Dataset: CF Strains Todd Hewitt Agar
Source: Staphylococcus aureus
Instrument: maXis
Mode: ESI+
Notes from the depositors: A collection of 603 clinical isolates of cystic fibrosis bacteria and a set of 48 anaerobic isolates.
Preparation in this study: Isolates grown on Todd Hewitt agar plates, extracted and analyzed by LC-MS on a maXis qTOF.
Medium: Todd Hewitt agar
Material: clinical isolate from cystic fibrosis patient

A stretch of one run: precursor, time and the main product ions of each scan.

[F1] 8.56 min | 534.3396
534.342 (999), 422.214 (388), 423.214 (118), 363.179 (101), 531.390 (81), 335.219 (71), 222.110 (70), 478.272 (66), 364.181 (63), 475.302 (63), 424.222 (62), 308.109 (57), 497.280 (57), 476.338 (55), 307.113 (51), 310.217 (51), 195.094 (50), 334.937 (49), 256.094 (48), 303.264 (48), 248.125 (47), 520.636 (47)

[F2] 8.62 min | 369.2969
369.294 (999), 324.325 (160), 154.116 (127), 127.152 (116), 123.118 (112), 325.329 (94), 100.114 (89), 218.027 (74), 249.212 (73), 365.403 (73), 318.211 (71), 257.148 (68), 216.129 (65), 221.759 (65), 177.127 (61), 268.283 (61), 352.399 (60), 359.370 (60), 286.261 (55), 326.326 (55), 209.961 (51), 324.118 (50)

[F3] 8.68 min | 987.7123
325.269 (999), 686.445 (379), 685.432 (315), 504.325 (290), 505.333 (154), 326.275 (142), 507.288 (136), 438.339 (135), 322.206 (131), 177.100 (125), 328.726 (125), 815.488 (121), 563.505 (119), 323.177 (116), 449.392 (112), 659.382 (112), 226.019 (104), 371.160 (104), 162.046 (99), 283.032 (99), 521.311 (97), 609.824 (97)

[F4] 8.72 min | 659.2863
495.265 (999), 659.290 (701), 551.328 (518), 439.203 (487), 607.389 (359), 590.351 (119), 323.182 (72), 608.392 (72), 495.344 (69), 383.147 (66), 495.159 (63), 582.234 (63), 166.105 (60), 639.306 (60), 325.194 (55), 334.140 (54), 496.270 (53), 257.097 (52), 342.219 (51), 483.585 (51), 242.944 (50), 536.172 (50)

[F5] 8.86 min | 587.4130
587.411 (999), 421.254 (773), 585.384 (490), 262.142 (410), 234.148 (251), 216.138 (244), 530.339 (241), 418.216 (212), 280.151 (196), 422.261 (162), 302.143 (160), 244.134 (158), 189.126 (154), 528.322 (152), 232.134 (148), 416.205 (139), 529.336 (132), 362.154 (125), 335.197 (119), 305.174 (113), 260.127 (111), 477.227 (107)

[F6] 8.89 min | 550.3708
550.373 (999), 378.225 (713), 276.156 (457), 434.289 (358), 235.133 (354), 258.148 (333), 371.101 (298), 548.353 (248), 381.180 (211), 392.238 (182), 277.162 (163), 355.067 (157), 547.339 (153), 229.146 (151), 297.086 (145), 531.348 (143), 336.183 (141), 383.173 (141), 266.102 (135), 364.175 (135), 324.168 (130), 85.914 (128)

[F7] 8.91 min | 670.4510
670.461 (999), 117.092 (576), 332.180 (547), 186.123 (469), 608.427 (460), 361.212 (415), 389.243 (365), 215.140 (348), 331.203 (344), 362.228 (332), 447.308 (323), 314.227 (311), 371.248 (303), 150.195 (294), 517.347 (294), 637.991 (290), 228.134 (282), 497.856 (274), 273.189 (270), 97.064 (265), 316.225 (265), 448.282 (265)

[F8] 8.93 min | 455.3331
455.335 (999), 271.238 (82), 199.174 (73), 298.360 (73), 189.172 (71), 251.193 (70), 282.286 (69), 413.253 (65), 232.135 (62), 403.364 (59), 199.096 (56), 417.199 (56), 372.198 (55), 271.025 (53), 285.267 (53), 137.059 (52), 177.119 (51), 279.288 (51), 369.190 (51), 452.215 (50), 107.085 (48), 235.052 (48)

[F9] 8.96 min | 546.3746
546.374 (999), 434.249 (286), 276.157 (126), 258.149 (101), 378.225 (98), 225.075 (86), 489.316 (83), 543.377 (74), 435.257 (72), 437.210 (72), 189.126 (68), 322.121 (56), 416.238 (55), 432.237 (50), 217.120 (48), 304.116 (46), 436.253 (46), 392.236 (45), 265.066 (40), 304.127 (40), 235.127 (39), 182.092 (38)

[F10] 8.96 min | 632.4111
632.410 (999), 460.264 (269), 572.390 (213), 461.271 (102), 520.288 (94), 573.395 (93), 463.229 (75), 629.408 (72), 576.386 (65), 630.407 (57), 351.098 (47), 308.151 (45), 290.141 (42), 348.141 (41), 522.292 (41), 506.348 (41), 521.285 (41), 523.240 (36), 387.155 (35), 570.379 (33), 575.343 (30), 502.275 (29)

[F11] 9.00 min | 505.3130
505.311 (999), 237.115 (366), 502.311 (303), 209.116 (251), 333.165 (207), 238.111 (135), 207.064 (126), 259.115 (126), 267.050 (123), 225.860 (121), 236.108 (115), 97.098 (114), 147.116 (114), 232.168 (114), 256.135 (114), 162.046 (110), 412.301 (110), 209.155 (108), 287.170 (106), 427.293 (106), 137.136 (103), 149.021 (103)

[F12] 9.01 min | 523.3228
523.323 (999), 521.312 (223), 264.121 (196), 190.118 (121), 411.199 (103), 468.270 (91), 409.267 (80), 520.314 (74), 111.118 (73), 520.390 (71), 236.163 (68), 240.120 (65), 467.254 (64), 521.402 (64), 133.024 (63), 210.070 (62), 391.255 (61), 161.055 (60), 218.115 (60), 233.194 (60), 305.219 (60), 461.290 (60)

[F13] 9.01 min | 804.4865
804.488 (999), 744.466 (177), 802.484 (173), 140.071 (144), 691.359 (99), 389.216 (98), 745.462 (96), 632.338 (95), 451.218 (92), 231.194 (88), 504.277 (88), 688.427 (88), 748.484 (88), 748.441 (86), 351.012 (83), 726.491 (82), 495.265 (81), 142.097 (79), 250.198 (77), 423.245 (77), 204.052 (75), 762.850 (75)

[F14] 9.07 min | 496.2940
496.294 (999), 237.108 (85), 155.085 (84), 237.160 (81), 363.271 (78), 91.058 (72), 434.046 (72), 98.985 (70), 344.809 (68), 494.579 (68), 131.085 (67), 380.168 (67), 184.075 (65), 313.168 (63), 387.220 (63), 162.066 (62), 185.102 (60), 192.134 (59), 115.077 (57), 468.952 (57), 185.895 (56), 195.077 (56)

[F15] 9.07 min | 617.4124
617.414 (999), 417.270 (283), 557.389 (217), 333.147 (180), 505.283 (150), 531.377 (137), 506.282 (119), 389.229 (109), 229.111 (108), 358.223 (108), 196.816 (106), 284.148 (101), 137.060 (99), 146.097 (98), 224.137 (94), 308.182 (94), 525.664 (94), 259.115 (92), 418.320 (91), 428.259 (91), 445.273 (91), 558.379 (91)

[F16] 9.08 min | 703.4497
703.451 (999), 643.428 (603), 337.182 (333), 449.300 (261), 621.452 (254), 701.417 (245), 644.425 (238), 338.177 (217), 505.332 (193), 531.298 (193), 645.439 (189), 347.220 (182), 583.408 (179), 250.142 (172), 649.410 (168), 479.288 (158), 304.188 (154), 205.189 (151), 237.114 (149), 210.108 (147), 700.979 (147), 216.138 (142)

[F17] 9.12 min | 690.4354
687.441 (999), 686.439 (644), 629.408 (373), 690.440 (366), 608.431 (360), 688.444 (248), 117.091 (163), 267.119 (146), 584.478 (121), 686.048 (114), 495.364 (111), 607.432 (105), 685.429 (102), 120.082 (101), 263.179 (98), 277.186 (98), 686.595 (96), 165.140 (95), 389.199 (95), 233.172 (93), 313.294 (93), 292.215 (92)

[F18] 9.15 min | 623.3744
623.378 (999), 621.359 (352), 421.247 (256), 263.133 (214), 244.810 (196), 621.419 (177), 192.137 (175), 184.113 (168), 511.241 (166), 290.132 (163), 221.081 (159), 297.143 (157), 421.404 (154), 381.312 (152), 274.706 (150), 388.248 (150), 509.240 (147), 117.095 (145), 334.158 (143), 375.257 (143), 419.285 (143), 189.123 (140)

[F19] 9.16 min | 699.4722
699.471 (999), 505.334 (285), 117.092 (272), 186.125 (267), 133.088 (265), 206.136 (226), 260.185 (205), 521.403 (205), 184.885 (189), 270.191 (187), 641.521 (187), 353.167 (182), 196.103 (174), 334.164 (174), 235.190 (171), 107.967 (169), 488.326 (169), 187.125 (166), 173.081 (164), 360.242 (164), 331.243 (161), 157.109 (158)

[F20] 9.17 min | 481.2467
481.247 (999), 425.181 (374), 155.086 (132), 131.087 (121), 285.156 (115), 216.086 (113), 157.103 (109), 354.987 (100), 376.888 (96), 426.180 (96), 249.184 (94), 275.083 (93), 266.177 (90), 225.129 (88), 254.122 (87), 164.105 (85), 165.087 (85), 471.538 (84), 235.043 (82), 366.346 (82), 369.133 (82), 164.923 (81)

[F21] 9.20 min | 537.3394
537.341 (999), 535.322 (492), 425.212 (381), 254.138 (296), 309.130 (178), 213.076 (168), 475.301 (168), 283.286 (131), 477.313 (130), 282.281 (123), 363.174 (123), 149.057 (119), 423.197 (110), 167.070 (107), 191.105 (107), 123.089 (103), 211.060 (102), 226.955 (99), 432.069 (99), 285.102 (95), 476.316 (95), 334.224 (92)

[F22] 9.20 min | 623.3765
623.376 (999), 237.079 (315), 621.365 (202), 193.090 (199), 621.429 (197), 421.257 (192), 239.091 (188), 620.369 (164), 180.127 (145), 209.078 (142), 421.384 (133), 267.151 (128), 273.160 (124), 561.337 (124), 240.092 (121), 175.077 (119), 224.223 (119), 410.309 (119), 511.249 (119), 251.136 (114), 268.091 (114), 308.142 (112)

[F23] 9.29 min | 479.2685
479.265 (999), 166.089 (169), 350.879 (106), 477.329 (99), 157.102 (95), 199.118 (95), 235.119 (93), 365.211 (93), 249.174 (89), 308.112 (89), 321.236 (83), 137.132 (76), 150.020 (76), 140.849 (74), 228.098 (74), 365.270 (74), 449.232 (73), 189.159 (71), 231.134 (71), 240.940 (69), 263.044 (67), 162.122 (66)

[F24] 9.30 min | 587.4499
587.449 (999), 163.075 (164), 307.202 (159), 478.237 (154), 531.349 (154), 385.188 (150), 448.992 (145), 165.087 (136), 417.212 (136), 569.404 (136), 584.930 (133), 530.383 (129), 584.891 (129), 211.106 (126), 241.215 (126), 295.914 (126), 325.128 (126), 97.070 (124), 159.136 (122), 402.247 (122), 457.288 (119), 178.097 (117)

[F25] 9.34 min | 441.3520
441.356 (999), 310.306 (81), 217.124 (75), 184.888 (74), 209.094 (74), 369.086 (71), 63.974 (70), 109.098 (68), 106.069 (66), 285.233 (65), 311.316 (65), 412.732 (60), 167.038 (57), 284.163 (57), 335.861 (57), 121.069 (56), 269.296 (56), 191.143 (55), 125.022 (54), 141.141 (54), 368.178 (54), 253.147 (51)

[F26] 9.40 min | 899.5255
899.524 (999), 895.500 (215), 897.520 (198), 686.428 (142), 685.423 (139), 637.384 (123), 158.105 (122), 253.163 (122), 237.105 (112), 381.149 (112), 446.241 (112), 552.310 (108), 843.421 (108), 583.363 (107), 664.271 (107), 509.442 (105), 658.535 (105), 434.253 (103), 672.850 (103), 209.115 (101), 654.285 (101), 386.227 (100)

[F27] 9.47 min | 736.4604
594.437 (999), 736.457 (943), 482.314 (510), 654.453 (477), 676.439 (354), 595.440 (342), 677.444 (318), 370.188 (280), 655.456 (256), 310.165 (239), 543.340 (236), 324.182 (227), 115.083 (221), 483.313 (215), 141.113 (203), 265.143 (200), 372.191 (197), 98.074 (192), 269.128 (189), 519.393 (189), 663.449 (189), 312.145 (186)

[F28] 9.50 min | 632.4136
632.413 (999), 572.391 (259), 630.398 (129), 293.173 (126), 573.395 (122), 308.149 (112), 244.134 (101), 266.137 (98), 280.159 (89), 290.138 (78), 262.147 (72), 234.145 (67), 461.266 (67), 309.153 (64), 520.289 (64), 263.148 (55), 294.173 (55), 460.267 (51), 211.096 (49), 216.138 (46), 291.138 (46), 344.176 (39)

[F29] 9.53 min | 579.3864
579.387 (999), 577.374 (750), 467.263 (296), 465.248 (236), 468.275 (165), 466.249 (127), 466.278 (115), 353.120 (108), 496.402 (92), 539.325 (92), 242.102 (86), 239.053 (84), 465.322 (80), 573.072 (78), 291.119 (76), 335.100 (76), 553.554 (76), 199.119 (75), 335.133 (71), 450.280 (71), 532.436 (71), 238.190 (70)

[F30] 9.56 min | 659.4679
495.266 (999), 551.327 (887), 659.470 (524), 607.386 (456), 439.201 (159), 279.150 (107), 335.209 (98), 640.460 (96), 368.203 (88), 363.165 (86), 496.265 (86), 552.330 (83), 210.991 (80), 372.149 (80), 189.857 (78), 86.100 (76), 330.167 (76), 268.124 (70), 313.143 (70), 551.525 (70), 118.084 (68), 369.203 (68)

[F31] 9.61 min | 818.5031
818.499 (999), 816.488 (142), 332.185 (133), 685.439 (105), 758.488 (100), 654.735 (81), 648.388 (75), 736.521 (71), 757.487 (70), 650.252 (65), 680.445 (65), 379.203 (63), 156.138 (62), 93.076 (61), 97.066 (56), 177.090 (56), 355.136 (55), 281.163 (53), 440.277 (53), 241.129 (52), 524.043 (52), 549.389 (52)

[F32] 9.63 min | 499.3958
499.397 (999), 231.038 (61), 56.919 (55), 229.104 (54), 95.085 (52), 195.066 (48), 325.261 (48), 396.285 (48), 287.140 (47), 496.292 (46), 485.392 (45), 497.374 (45), 118.974 (45), 171.016 (45), 314.979 (45), 413.315 (45), 313.171 (44), 107.048 (43), 153.988 (42), 277.061 (41), 397.226 (41), 399.211 (40)

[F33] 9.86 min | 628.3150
497.277 (999), 498.275 (325), 628.310 (183), 242.285 (161), 241.175 (112), 260.121 (84), 558.390 (84), 238.260 (83), 442.218 (83), 338.207 (79), 384.330 (71), 263.237 (68), 427.329 (68), 518.346 (68), 496.065 (67), 398.055 (66), 131.071 (64), 277.222 (64), 538.295 (64), 111.042 (63), 241.199 (63), 300.059 (63)

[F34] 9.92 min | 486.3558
486.354 (999), 374.228 (349), 375.233 (97), 262.110 (93), 373.194 (65), 450.492 (56), 317.133 (48), 321.124 (48), 447.405 (40), 155.092 (40), 396.400 (39), 331.186 (38), 135.077 (36), 199.093 (35), 484.410 (35), 265.067 (34), 215.134 (33), 274.166 (33), 163.077 (32), 395.277 (32), 219.139 (31), 263.102 (31)

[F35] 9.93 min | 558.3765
558.371 (999), 223.059 (476), 499.353 (445), 498.352 (345), 195.068 (317), 334.125 (292), 386.231 (292), 555.020 (253), 501.372 (250), 448.262 (237), 417.293 (228), 121.069 (225), 446.256 (203), 120.078 (198), 151.110 (189), 234.112 (189), 536.352 (189), 317.305 (186), 335.195 (186), 252.124 (184), 334.151 (184), 177.057 (181)

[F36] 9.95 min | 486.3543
486.356 (999), 374.229 (822), 321.129 (219), 377.182 (190), 375.239 (168), 262.105 (141), 317.127 (130), 265.061 (124), 206.165 (103), 264.798 (96), 484.362 (96), 233.130 (95), 308.335 (94), 454.322 (91), 71.962 (88), 373.189 (88), 171.068 (87), 181.087 (85), 433.248 (84), 149.060 (83), 205.195 (83), 374.153 (81)

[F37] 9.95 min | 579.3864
579.385 (999), 577.369 (344), 467.261 (144), 465.241 (73), 523.325 (60), 466.254 (41), 193.085 (33), 409.181 (32), 213.108 (30), 391.171 (29), 87.042 (28), 537.300 (27), 413.258 (26), 467.322 (26), 468.265 (26), 576.428 (26), 572.749 (25), 435.415 (25), 407.749 (24), 355.320 (23), 225.064 (22), 359.243 (22)

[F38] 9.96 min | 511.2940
511.294 (999), 371.160 (396), 508.582 (252), 123.114 (235), 293.209 (235), 264.199 (232), 177.191 (218), 283.172 (215), 311.124 (215), 185.895 (201), 285.831 (194), 508.342 (194), 357.133 (191), 327.186 (188), 294.200 (184), 189.167 (181), 468.371 (181), 278.001 (177), 297.232 (174), 372.183 (174), 413.275 (174), 492.513 (174)

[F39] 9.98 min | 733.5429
733.542 (999), 730.602 (211), 572.387 (209), 731.478 (200), 486.360 (193), 177.112 (176), 123.045 (174), 115.071 (156), 730.501 (154), 184.086 (152), 439.393 (143), 175.129 (141), 295.176 (141), 194.110 (139), 256.107 (139), 289.202 (139), 458.788 (139), 59.000 (137), 177.154 (137), 330.224 (137), 376.221 (137), 131.080 (135)

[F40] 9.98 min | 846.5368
846.531 (999), 844.527 (214), 843.580 (129), 843.539 (127), 369.151 (117), 537.346 (81), 785.527 (80), 87.045 (79), 843.644 (79), 310.139 (77), 179.114 (76), 576.384 (73), 233.170 (66), 733.437 (66), 777.515 (66), 249.137 (65), 844.054 (62), 182.058 (61), 304.171 (61), 443.210 (61), 789.518 (61), 409.231 (60)

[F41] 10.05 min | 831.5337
831.534 (999), 771.517 (262), 772.504 (258), 404.204 (197), 577.394 (189), 394.803 (169), 711.479 (169), 132.106 (160), 465.258 (160), 774.526 (158), 259.151 (150), 405.220 (147), 307.812 (143), 762.550 (143), 143.087 (139), 394.053 (139), 501.225 (139), 761.541 (139), 115.071 (134), 260.247 (134), 273.075 (134), 291.218 (134)

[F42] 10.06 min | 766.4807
283.119 (999), 663.496 (876), 766.481 (815), 763.457 (702), 764.479 (645), 577.456 (545), 705.452 (465), 664.495 (395), 265.106 (305), 703.444 (300), 465.336 (271), 423.278 (260), 591.309 (260), 762.576 (260), 491.383 (242), 706.456 (231), 763.545 (210), 763.614 (210), 284.126 (208), 389.258 (208), 764.385 (208), 525.360 (205)

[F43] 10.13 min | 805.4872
415.174 (999), 527.298 (677), 471.235 (670), 416.178 (297), 528.302 (260), 581.236 (158), 472.234 (148), 563.223 (140), 675.350 (132), 564.230 (126), 731.418 (120), 619.290 (98), 802.536 (98), 620.290 (92), 529.302 (89), 149.059 (74), 267.117 (68), 676.358 (67), 417.180 (63), 163.114 (62), 527.374 (61), 448.187 (58)

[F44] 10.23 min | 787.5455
787.542 (999), 727.525 (303), 728.532 (146), 706.539 (144), 705.540 (133), 443.265 (126), 729.525 (117), 86.100 (99), 247.118 (83), 200.119 (78), 695.334 (78), 530.920 (74), 520.886 (70), 784.583 (70), 309.116 (69), 333.099 (68), 384.183 (68), 203.122 (65), 117.093 (64), 426.253 (64), 115.077 (63), 151.145 (63)

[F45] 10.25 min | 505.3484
505.347 (999), 393.223 (875), 394.230 (374), 503.286 (289), 503.379 (254), 184.884 (209), 168.009 (172), 287.103 (156), 399.239 (156), 127.044 (152), 457.275 (152), 109.098 (143), 232.114 (143), 307.108 (143), 184.127 (141), 407.202 (141), 229.068 (137), 267.275 (135), 135.077 (132), 427.338 (132), 179.106 (130), 149.043 (126)

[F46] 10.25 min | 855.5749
855.567 (999), 688.466 (205), 691.430 (181), 852.573 (151), 415.219 (139), 387.223 (127), 229.135 (122), 402.267 (121), 421.253 (118), 853.552 (116), 233.179 (114), 798.497 (114), 851.527 (114), 599.316 (112), 342.170 (107), 489.298 (107), 359.175 (104), 273.186 (103), 796.530 (96), 331.214 (94), 173.995 (93), 186.174 (93)

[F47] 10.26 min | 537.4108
537.411 (999), 255.158 (177), 282.279 (168), 281.289 (106), 184.884 (100), 371.159 (96), 392.424 (92), 534.428 (91), 230.114 (87), 499.397 (87), 517.284 (85), 327.110 (82), 419.309 (81), 176.070 (78), 133.104 (76), 311.293 (76), 186.981 (75), 198.992 (75), 283.306 (75), 82.897 (72), 131.969 (72), 135.003 (72)

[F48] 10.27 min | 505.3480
505.347 (999), 393.224 (453), 281.100 (347), 503.285 (280), 395.238 (270), 394.228 (237), 169.051 (203), 503.388 (203), 457.269 (160), 395.288 (136), 191.129 (132), 376.250 (132), 301.200 (127), 320.321 (127), 353.223 (127), 371.370 (127), 170.058 (123), 267.196 (121), 297.002 (119), 283.119 (117), 381.335 (112), 393.105 (112)

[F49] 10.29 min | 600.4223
600.420 (999), 488.297 (396), 225.074 (321), 490.312 (262), 378.188 (241), 376.171 (231), 264.122 (168), 421.249 (158), 192.138 (143), 491.301 (140), 197.084 (121), 422.244 (116), 269.175 (108), 296.262 (104), 401.171 (104), 541.421 (103), 161.083 (101), 237.104 (101), 342.362 (100), 434.256 (100), 487.719 (97), 163.901 (96)

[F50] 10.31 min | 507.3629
507.362 (999), 395.235 (295), 505.349 (196), 504.334 (105), 451.299 (104), 294.127 (95), 90.894 (93), 195.099 (92), 89.058 (88), 313.110 (88), 394.229 (88), 180.102 (87), 463.191 (85), 203.895 (82), 396.244 (82), 437.232 (78), 465.375 (78), 468.333 (78), 308.065 (77), 504.499 (77), 255.899 (76), 469.794 (74)

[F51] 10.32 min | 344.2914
344.293 (999), 328.263 (215), 314.248 (96), 137.994 (84), 329.265 (84), 166.125 (83), 297.299 (75), 95.092 (68), 271.136 (68), 258.187 (67), 244.166 (66), 257.195 (65), 288.225 (62), 329.150 (62), 328.318 (58), 127.937 (57), 245.263 (57), 223.123 (56), 231.165 (56), 178.014 (52), 210.055 (52), 298.236 (52)

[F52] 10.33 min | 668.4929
308.148 (999), 668.494 (799), 234.146 (369), 251.089 (369), 262.141 (365), 281.154 (321), 309.149 (302), 280.154 (296), 665.493 (285), 666.483 (281), 244.133 (256), 263.136 (233), 290.137 (218), 228.081 (208), 629.388 (206), 225.284 (201), 456.291 (183), 250.194 (176), 326.158 (174), 601.419 (172), 665.430 (166), 272.131 (162)

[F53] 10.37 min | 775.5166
772.493 (999), 775.520 (899), 773.496 (629), 712.478 (381), 773.571 (358), 204.871 (273), 771.501 (266), 334.165 (262), 295.121 (260), 652.453 (245), 186.126 (239), 352.176 (232), 259.093 (230), 718.499 (224), 688.481 (205), 304.157 (194), 350.151 (194), 714.493 (190), 289.147 (185), 335.162 (181), 654.464 (175), 771.560 (175)

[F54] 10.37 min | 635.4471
635.449 (999), 633.432 (459), 523.328 (291), 521.305 (220), 633.500 (160), 632.451 (110), 262.139 (76), 409.188 (75), 522.307 (69), 497.284 (68), 524.322 (66), 503.291 (61), 355.433 (60), 441.220 (57), 506.047 (56), 395.751 (55), 117.007 (53), 317.754 (53), 242.081 (52), 209.115 (51), 371.152 (51), 169.046 (50)

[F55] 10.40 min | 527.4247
527.427 (999), 525.289 (122), 525.360 (118), 242.287 (117), 119.086 (108), 97.099 (100), 217.162 (97), 123.944 (95), 164.107 (95), 346.194 (95), 525.537 (94), 211.074 (92), 285.232 (90), 437.356 (90), 110.057 (89), 424.498 (89), 226.227 (85), 273.103 (85), 235.164 (84), 399.194 (84), 487.367 (84), 525.394 (84)

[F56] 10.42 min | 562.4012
363.172 (999), 419.236 (561), 560.385 (396), 475.291 (291), 559.381 (285), 307.109 (281), 560.423 (280), 282.279 (246), 327.332 (201), 281.283 (169), 364.180 (167), 559.517 (167), 420.232 (150), 310.311 (140), 349.152 (134), 515.326 (134), 486.311 (132), 559.870 (132), 500.814 (124), 562.406 (116), 501.376 (111), 428.275 (108)

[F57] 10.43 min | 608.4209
608.422 (999), 495.287 (528), 605.398 (481), 606.415 (423), 493.274 (252), 355.071 (185), 496.291 (177), 238.074 (160), 221.043 (141), 239.055 (123), 547.393 (121), 193.046 (113), 227.094 (107), 225.075 (103), 299.068 (103), 108.009 (101), 383.160 (100), 207.060 (99), 605.630 (97), 606.124 (97), 132.099 (87), 591.410 (87)

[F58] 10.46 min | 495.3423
495.344 (999), 383.221 (259), 453.316 (178), 109.062 (154), 97.007 (152), 336.803 (142), 110.068 (138), 480.424 (138), 80.945 (134), 296.310 (122), 362.305 (122), 272.089 (120), 316.868 (118), 493.346 (115), 401.330 (113), 435.235 (113), 247.238 (111), 493.311 (111), 111.111 (109), 137.094 (109), 176.065 (109), 207.210 (109)

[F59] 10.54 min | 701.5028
701.505 (999), 698.457 (124), 640.458 (111), 699.448 (107), 698.948 (101), 425.215 (95), 459.319 (83), 249.092 (80), 589.378 (80), 531.093 (70), 675.457 (67), 486.307 (66), 646.460 (66), 99.078 (63), 310.174 (63), 459.282 (63), 590.391 (62), 233.079 (61), 395.668 (61), 417.131 (60), 213.118 (59), 282.279 (59)

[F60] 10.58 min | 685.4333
685.436 (999), 309.131 (484), 683.433 (383), 520.372 (317), 625.479 (299), 626.434 (286), 645.363 (286), 577.345 (280), 517.309 (273), 235.095 (242), 458.242 (236), 87.037 (229), 267.011 (223), 305.868 (220), 135.098 (210), 200.120 (204), 205.078 (201), 355.200 (201), 313.188 (198), 657.382 (198), 501.259 (195), 284.813 (192)

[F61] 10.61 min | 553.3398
497.277 (999), 550.625 (981), 498.279 (705), 551.629 (488), 441.210 (425), 499.282 (240), 442.212 (144), 102.066 (133), 215.131 (129), 551.353 (124), 548.447 (111), 158.192 (108), 530.354 (105), 135.084 (99), 397.231 (96), 550.562 (96), 551.463 (96), 441.294 (93), 497.177 (93), 410.937 (91), 501.375 (90), 299.342 (85)

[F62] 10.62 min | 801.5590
801.554 (999), 311.112 (295), 309.093 (244), 336.163 (241), 246.152 (236), 629.421 (233), 741.530 (213), 290.704 (190), 276.104 (187), 467.295 (187), 373.138 (185), 227.150 (182), 689.431 (179), 76.057 (176), 437.182 (176), 329.183 (173), 281.108 (170), 398.262 (170), 405.246 (170), 505.407 (170), 253.219 (167), 440.226 (167)

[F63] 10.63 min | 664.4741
664.477 (999), 607.387 (290), 508.362 (273), 552.349 (251), 509.365 (241), 510.556 (208), 608.389 (199), 662.468 (195), 551.331 (193), 661.483 (164), 234.153 (144), 506.333 (134), 262.152 (121), 493.325 (121), 623.398 (121), 401.307 (118), 392.279 (114), 621.604 (114), 146.893 (113), 396.234 (113), 495.259 (113), 219.141 (111)
